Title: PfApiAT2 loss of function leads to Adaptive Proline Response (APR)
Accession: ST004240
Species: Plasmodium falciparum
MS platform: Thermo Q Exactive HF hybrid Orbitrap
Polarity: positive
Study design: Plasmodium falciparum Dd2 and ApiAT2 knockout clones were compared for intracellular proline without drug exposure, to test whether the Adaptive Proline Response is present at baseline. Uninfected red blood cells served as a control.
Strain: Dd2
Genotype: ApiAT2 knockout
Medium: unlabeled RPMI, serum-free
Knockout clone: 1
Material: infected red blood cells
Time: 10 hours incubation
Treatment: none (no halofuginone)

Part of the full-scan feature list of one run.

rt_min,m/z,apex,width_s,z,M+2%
8.34,230.139,2.5e5,7,-,-
8.35,130.159,3.5e6,3,-,-
8.35,248.163,3.2e6,7,1,-
8.35,206.140,1.7e6,7,-,-
8.35,118.123,3.0e5,7,-,-
8.35,125.084,4.2e5,7,-,-
8.35,83.060,3.7e5,2,-,-
8.35,105.104,3.4e5,1,-,-
8.36,214.099,3.2e5,11,-,-
8.36,186.215,3.2e5,6,-,-
8.36,306.129,2.8e5,5,-,-
8.37,249.173,1.1e6,7,-,-
8.37,268.051,7.4e5,3,-,-
8.37,230.095,5.0e5,3,-,-
8.38,130.159,3.4e6,6,-,-
8.38,214.079,3.4e5,8,-,-
8.38,190.107,1.4e6,4,-,-
8.39,324.058,3.0e5,7,-,-
8.40,248.123,5.0e5,3,-,-
8.40,186.213,3.6e5,9,-,-
8.40,293.206,5.0e5,2,-,-
8.41,133.061,2.7e5,6,-,-
8.43,105.104,2.4e6,5,-,-
8.43,243.183,2.3e6,4,1,30
8.43,226.951,4.2e5,3,-,-
8.44,70.065,1.0e6,3,-,-
8.44,207.206,4.6e5,3,-,-
8.44,423.317,4.4e5,2,-,-
8.44,302.134,2.5e6,4,1,-
8.44,329.181,8.9e5,3,1,-
8.45,324.116,3.9e5,3,-,-
8.45,261.087,6.7e5,5,-,-
8.45,80.948,6.1e5,1,-,-
8.45,239.100,4.9e5,3,-,-
8.46,218.138,8.5e5,3,-,-
8.46,152.022,3.9e5,4,-,-
8.46,104.111,3.2e6,2,-,-
8.46,170.032,3.1e6,5,1,9
8.46,318.165,1.5e6,4,-,-
8.46,133.074,5.1e5,3,-,-
